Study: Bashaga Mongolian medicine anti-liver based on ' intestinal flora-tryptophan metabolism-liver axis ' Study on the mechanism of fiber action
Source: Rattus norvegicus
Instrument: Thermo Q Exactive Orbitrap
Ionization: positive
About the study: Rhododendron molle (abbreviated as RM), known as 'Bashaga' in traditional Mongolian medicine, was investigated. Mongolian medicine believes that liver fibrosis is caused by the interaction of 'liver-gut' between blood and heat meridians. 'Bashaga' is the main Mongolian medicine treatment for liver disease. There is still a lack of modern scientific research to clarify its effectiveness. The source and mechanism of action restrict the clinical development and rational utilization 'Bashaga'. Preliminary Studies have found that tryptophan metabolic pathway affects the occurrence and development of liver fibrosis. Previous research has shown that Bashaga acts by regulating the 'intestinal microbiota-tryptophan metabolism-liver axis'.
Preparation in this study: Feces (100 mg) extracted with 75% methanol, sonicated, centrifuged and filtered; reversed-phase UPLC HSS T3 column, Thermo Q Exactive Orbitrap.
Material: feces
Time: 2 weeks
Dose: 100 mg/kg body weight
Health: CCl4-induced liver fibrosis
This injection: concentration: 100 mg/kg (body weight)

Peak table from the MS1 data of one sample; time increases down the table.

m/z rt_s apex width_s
140.9513 4 1.4e6 13
131.9299 4 1.1e6 67
149.9404 4 8.3e5 67
199.9753 4 6.7e5 67
270.3153 6 8.3e5 11
146.9810 13 2.1e5 61
176.9593 15 1.4e6 67
140.9513 17 1.4e6 9
141.9529 24 5.1e5 58
140.9513 30 1.3e6 41
126.9721 56 1.1e6 37
114.9673 56 5.0e5 15
116.9722 58 4.8e5 45
155.9746 63 1.2e6 71
111.9687 63 1.2e6 11
143.9962 67 6.4e5 8
258.9896 69 1.5e6 10
221.9306 69 1.5e6 17
149.0295 69 1.3e6 10
128.0124 69 7.1e5 10
146.9964 69 4.8e5 13
296.9653 69 3.8e5 15
121.9936 69 2.9e5 8
272.9416 69 2.7e5 10
147.1623 69 2.7e5 13
182.9622 71 2.3e6 8
400.9386 71 2.2e6 6
190.9887 71 2.1e6 10
265.0154 71 1.9e6 8
268.9475 71 1.9e6 8
257.9769 71 1.9e6 8
287.9590 71 1.9e6 8
156.0141 71 1.7e6 10
239.9664 71 1.7e6 10
401.9392 71 1.5e6 6
123.0141 71 1.5e6 10
402.9359 71 1.4e6 6
114.9878 71 1.4e6 10
222.9786 71 1.4e6 8
288.9553 71 1.4e6 8
142.0349 71 1.4e6 10
141.0509 71 1.3e6 10
230.8898 71 1.2e6 13
147.0251 71 1.2e6 10
240.9529 71 1.1e6 8
304.9686 71 1.0e6 6
372.9437 71 1.0e6 6
258.9633 71 1.0e6 8
416.9162 71 1.0e6 6
230.9275 71 9.8e5 10
270.9450 71 9.4e5 6
302.9361 71 9.3e5 6
261.0051 71 9.1e5 8
245.9946 71 9.0e5 8
214.9121 71 8.8e5 10
134.9989 71 8.8e5 8
330.9305 71 8.4e5 8
272.9026 71 8.2e5 10
269.9484 71 7.5e5 6
192.9864 71 7.4e5 6
214.9175 71 7.4e5 10
300.8974 71 7.4e5 10
174.0248 71 6.9e5 10
204.9280 71 6.8e5 10
133.9990 71 6.5e5 10
191.9892 71 6.3e5 8
348.9412 71 6.3e5 6
183.9630 71 6.1e5 8
284.9250 71 6.1e5 8
184.9598 71 5.4e5 10
162.9937 71 5.2e5 8
214.0045 71 5.1e5 8
248.9379 71 5.0e5 8
251.9511 71 5.0e5 10
260.0102 71 5.0e5 8
167.0128 71 4.9e5 10
120.9810 71 4.8e5 10
133.0166 71 4.4e5 10
233.9404 71 4.3e5 10
332.9636 71 4.3e5 6
242.9504 71 4.2e5 8
317.9004 71 4.2e5 8
246.9784 71 4.1e5 6
386.8825 71 4.0e5 6
263.9327 71 3.8e5 6
160.0455 71 3.6e5 8
124.0147 71 3.6e5 8
271.9162 71 3.5e5 15
260.9609 71 3.5e5 8
114.0403 71 3.4e5 10
290.9132 71 3.3e5 13
271.9540 71 2.3e5 15
156.0505 71 2.2e5 11
116.9854 71 1.8e5 8
248.9003 73 1.6e6 13
235.9736 73 1.6e6 10
318.9082 73 1.3e6 10
128.0233 73 1.3e6 8
263.0096 73 1.1e6 10
151.0088 73 8.8e5 10
